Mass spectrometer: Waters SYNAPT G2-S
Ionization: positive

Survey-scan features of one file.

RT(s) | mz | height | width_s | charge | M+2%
682 | 927.768 | 8.3e2 | 52 | - | -
682 | 192.088 | 7.5e2 | 6 | - | -
684 | 564.506 | 1.7e3 | 213 | - | -
684 | 551.375 | 1.0e3 | 4 | - | -
685 | 562.366 | 2.8e3 | 6 | 2 | -
685 | 548.899 | 2.0e3 | 4 | - | -
685 | 1117.721 | 1.4e3 | 4 | - | -
685 | 164.102 | 1.1e3 | 85 | - | -
686 | 535.399 | 2.3e3 | 6 | - | -
686 | 556.329 | 2.2e3 | 4 | - | -
686 | 540.354 | 1.8e3 | 6 | - | -
686 | 884.771 | 1.2e3 | 211 | - | -
686 | 194.104 | 8.8e2 | 80 | - | -
687 | 856.742 | 2.3e3 | 212 | - | -
687 | 1167.255 | 1.4e3 | 150 | - | -
687 | 797.740 | 1.0e3 | 156 | - | -
687 | 901.800 | 9.0e2 | 99 | - | -
687 | 901.756 | 8.9e2 | 15 | - | -
687 | 207.124 | 7.7e2 | 9 | - | -
687 | 816.652 | 7.3e2 | 15 | - | -
688 | 906.758 | 2.7e3 | 209 | - | -
688 | 882.757 | 2.2e3 | 209 | - | -
688 | 911.710 | 9.3e2 | 34 | - | -
689 | 341.304 | 1.3e3 | 5 | - | -
689 | 143.959 | 1.1e3 | 115 | - | -
689 | 222.134 | 8.1e2 | 16 | - | -
689 | 475.324 | 8.0e2 | 46 | - | -
689 | 399.250 | 7.3e2 | 20 | - | -
690 | 920.714 | 8.0e2 | 43 | - | -
692 | 575.502 | 2.8e3 | 214 | - | -
692 | 579.532 | 2.5e3 | 217 | - | -
692 | 825.692 | 7.6e2 | 43 | - | -
692 | 817.713 | 7.3e2 | 19 | - | -
692 | 231.099 | 6.9e2 | 11 | - | -
692 | 212.092 | 6.7e2 | 12 | - | -
693 | 535.471 | 1.5e3 | 212 | - | -
693 | 827.653 | 1.0e3 | 100 | - | -
693 | 913.756 | 9.7e2 | 179 | - | -
693 | 810.751 | 8.0e2 | 16 | - | -
693 | 139.050 | 7.6e2 | 31 | - | -
693 | 913.736 | 7.4e2 | 19 | - | -
693 | 204.088 | 6.7e2 | 12 | - | -
693 | 703.506 | 6.4e2 | 9 | - | -
694 | 901.761 | 8.6e2 | 14 | - | -
694 | 862.783 | 7.4e2 | 45 | - | -
694 | 885.779 | 7.1e2 | 20 | - | -
694 | 254.115 | 6.6e2 | 31 | - | -
695 | 789.601 | 8.4e2 | 44 | - | -
695 | 547.471 | 6.6e2 | 20 | - | -
695 | 861.713 | 6.4e2 | 35 | - | -
696 | 284.294 | 1.2e3 | 9 | - | -
696 | 142.098 | 1.2e3 | 214 | - | -
696 | 169.108 | 1.0e3 | 214 | - | -
696 | 927.757 | 8.0e2 | 48 | - | -
696 | 399.356 | 7.7e2 | 34 | - | -
696 | 738.461 | 6.5e2 | 8 | - | -
698 | 882.702 | 1.8e3 | 212 | - | -
698 | 429.088 | 8.8e2 | 149 | - | -
698 | 136.075 | 8.7e2 | 11 | - | -
698 | 135.970 | 7.0e2 | 14 | - | -
698 | 118.086 | 6.8e2 | 19 | - | -
698 | 903.739 | 6.3e2 | 13 | - | -
698 | 736.487 | 6.2e2 | 11 | - | -
699 | 908.773 | 2.1e3 | 209 | - | -
699 | 195.124 | 1.0e3 | 219 | - | -
699 | 664.439 | 7.9e2 | 11 | - | -
700 | 578.521 | 3.0e3 | 213 | - | -
700 | 538.490 | 2.2e3 | 218 | - | -
700 | 865.723 | 1.4e3 | 213 | - | -
700 | 128.118 | 1.1e3 | 217 | - | -
700 | 302.078 | 8.4e2 | 37 | - | -
700 | 615.451 | 7.9e2 | 25 | - | -
701 | 842.727 | 2.0e3 | 210 | - | -
701 | 839.708 | 1.9e3 | 209 | - | -
701 | 848.768 | 1.5e3 | 207 | - | -
701 | 900.798 | 1.4e3 | 207 | - | -
701 | 820.671 | 9.2e2 | 82 | - | -
702 | 550.490 | 2.2e3 | 214 | - | -
702 | 108.056 | 8.1e2 | 42 | - | -
702 | 908.718 | 6.9e2 | 34 | - | -
703 | 601.518 | 2.7e3 | 213 | 1 | -
703 | 788.672 | 7.6e2 | 11 | - | -
704 | 803.698 | 1.2e3 | 135 | - | -
704 | 268.130 | 8.1e2 | 41 | - | -
705 | 866.727 | 9.6e2 | 204 | - | -
705 | 787.622 | 7.4e2 | 36 | - | -
705 | 831.730 | 7.0e2 | 39 | - | -
705 | 692.962 | 6.0e2 | 15 | - | -
705 | 210.171 | 5.8e2 | 7 | - | -
707 | 565.517 | 2.9e3 | 215 | - | -
707 | 822.753 | 1.9e3 | 207 | 1 | -
707 | 209.103 | 9.6e2 | 15 | - | -
707 | 177.077 | 8.8e2 | 103 | - | -
707 | 383.329 | 8.7e2 | 92 | - | -
707 | 913.748 | 8.6e2 | 16 | - | -
707 | 453.785 | 8.4e2 | 32 | - | -
707 | 213.088 | 7.7e2 | 31 | - | -
707 | 667.477 | 7.4e2 | 20 | - | -
707 | 816.651 | 7.2e2 | 7 | - | -
707 | 311.256 | 7.1e2 | 23 | - | -
707 | 673.426 | 6.4e2 | 16 | - | -
707 | 119.060 | 6.1e2 | 7 | - | -
707 | 618.431 | 5.9e2 | 9 | - | -
707 | 893.749 | 5.9e2 | 7 | - | -
708 | 813.636 | 8.1e2 | 113 | - | -
708 | 179.111 | 7.1e2 | 37 | - | -
708 | 233.114 | 6.7e2 | 10 | - | -
709 | 524.474 | 1.9e3 | 215 | - | -
709 | 335.124 | 8.5e2 | 45 | - | -
709 | 789.632 | 8.2e2 | 35 | - | -
709 | 910.786 | 7.5e2 | 23 | - | -
709 | 234.135 | 7.4e2 | 18 | - | -
710 | 391.284 | 1.4e3 | 4 | - | -
710 | 840.711 | 1.1e3 | 207 | - | -
710 | 677.942 | 9.5e2 | 28 | - | -
711 | 369.351 | 2.7e3 | 201 | - | -
711 | 186.077 | 8.4e2 | 87 | - | -
711 | 123.964 | 6.6e2 | 31 | - | -
711 | 286.176 | 5.4e2 | 7 | - | -
712 | 909.780 | 1.5e3 | 194 | - | -
712 | 910.731 | 9.1e2 | 88 | - | -
712 | 152.094 | 7.0e2 | 9 | - | -
712 | 177.126 | 6.9e2 | 22 | - | -
713 | 867.738 | 2.0e3 | 210 | - | -
713 | 816.711 | 1.8e3 | 212 | - | -
713 | 887.741 | 9.6e2 | 5 | - | -
713 | 479.186 | 8.7e2 | 59 | - | -
713 | 844.740 | 7.6e2 | 38 | - | -
713 | 409.183 | 7.3e2 | 34 | - | -
714 | 382.225 | 2.3e3 | 5 | - | -
714 | 857.749 | 1.7e3 | 214 | - | -
714 | 370.354 | 8.8e2 | 32 | - | -
716 | 154.134 | 1.7e3 | 215 | - | -
716 | 380.223 | 1.6e3 | 5 | - | -
716 | 612.182 | 1.5e3 | 19 | - | -
716 | 164.083 | 1.1e3 | 211 | - | -
716 | 153.077 | 8.0e2 | 34 | - | -
716 | 126.066 | 7.6e2 | 104 | - | -
717 | 509.455 | 1.3e3 | 212 | - | -
717 | 199.180 | 9.0e2 | 46 | - | -
717 | 678.445 | 7.4e2 | 18 | - | -
718 | 829.669 | 1.9e3 | 213 | - | -
718 | 843.735 | 1.8e3 | 211 | - | -
718 | 135.077 | 7.0e2 | 7 | - | -
718 | 118.086 | 6.8e2 | 10 | - | -
718 | 633.109 | 6.3e2 | 4 | - | -
719 | 443.255 | 2.7e3 | 16 | 1 | -
719 | 174.128 | 2.0e3 | 232 | - | -
719 | 911.739 | 1.3e3 | 158 | - | -
719 | 631.112 | 1.2e3 | 15 | - | -
719 | 521.455 | 8.5e2 | 109 | - | -
719 | 842.672 | 8.5e2 | 99 | - | -
719 | 939.751 | 7.6e2 | 19 | - | -
719 | 561.487 | 7.0e2 | 15 | - | -
719 | 939.736 | 6.9e2 | 20 | - | -
720 | 355.070 | 1.5e3 | 192 | - | -
720 | 503.106 | 1.2e3 | 9 | - | -
720 | 125.091 | 8.3e2 | 38 | - | -
720 | 613.182 | 7.7e2 | 8 | - | -
720 | 495.440 | 6.6e2 | 5 | - | -
720 | 402.155 | 6.0e2 | 16 | - | -
721 | 281.050 | 1.6e3 | 18 | - | -
721 | 232.155 | 1.0e3 | 94 | - | -
721 | 867.684 | 8.1e2 | 44 | - | -
721 | 913.724 | 6.9e2 | 20 | - | -
721 | 601.438 | 6.8e2 | 12 | - | -
722 | 541.120 | 1.2e3 | 9 | - | -
722 | 220.119 | 1.2e3 | 212 | - | -
722 | 801.638 | 1.1e3 | 84 | - | -
722 | 136.075 | 7.6e2 | 17 | - | -
722 | 210.171 | 7.0e2 | 12 | - | -
722 | 226.108 | 6.7e2 | 18 | - | -
722 | 284.161 | 6.5e2 | 12 | - | -
723 | 139.087 | 7.8e2 | 7 | - | -
723 | 249.155 | 7.6e2 | 21 | - | -
723 | 246.144 | 7.5e2 | 8 | - | -
723 | 810.752 | 7.0e2 | 24 | - | -
723 | 681.994 | 6.7e2 | 8 | - | -
724 | 901.752 | 1.0e3 | 49 | - | -
724 | 875.786 | 8.6e2 | 11 | - | -
724 | 177.097 | 8.3e2 | 39 | - | -
724 | 141.113 | 8.3e2 | 38 | - | -
725 | 218.105 | 1.2e3 | 212 | - | -
725 | 911.719 | 1.2e3 | 23 | - | -
725 | 191.110 | 9.2e2 | 41 | - | -
725 | 903.742 | 7.0e2 | 14 | - | -
726 | 812.487 | 1.6e3 | 5 | 2 | -
726 | 321.315 | 1.5e3 | 4 | - | -
726 | 902.812 | 1.2e3 | 203 | - | -
726 | 911.706 | 8.1e2 | 13 | - | -
726 | 259.166 | 7.4e2 | 43 | - | -
728 | 804.500 | 1.8e3 | 5 | 2 | -
728 | 802.022 | 1.7e3 | 5 | 2 | -
728 | 794.033 | 1.3e3 | 4 | - | -
728 | 887.730 | 1.0e3 | 40 | - | -
728 | 912.745 | 7.5e2 | 39 | - | -
728 | 123.076 | 7.2e2 | 34 | - | -
729 | 769.544 | 2.5e3 | 6 | 2 | -
729 | 527.669 | 1.9e3 | 5 | 3 | -
729 | 774.499 | 1.6e3 | 4 | 2 | -
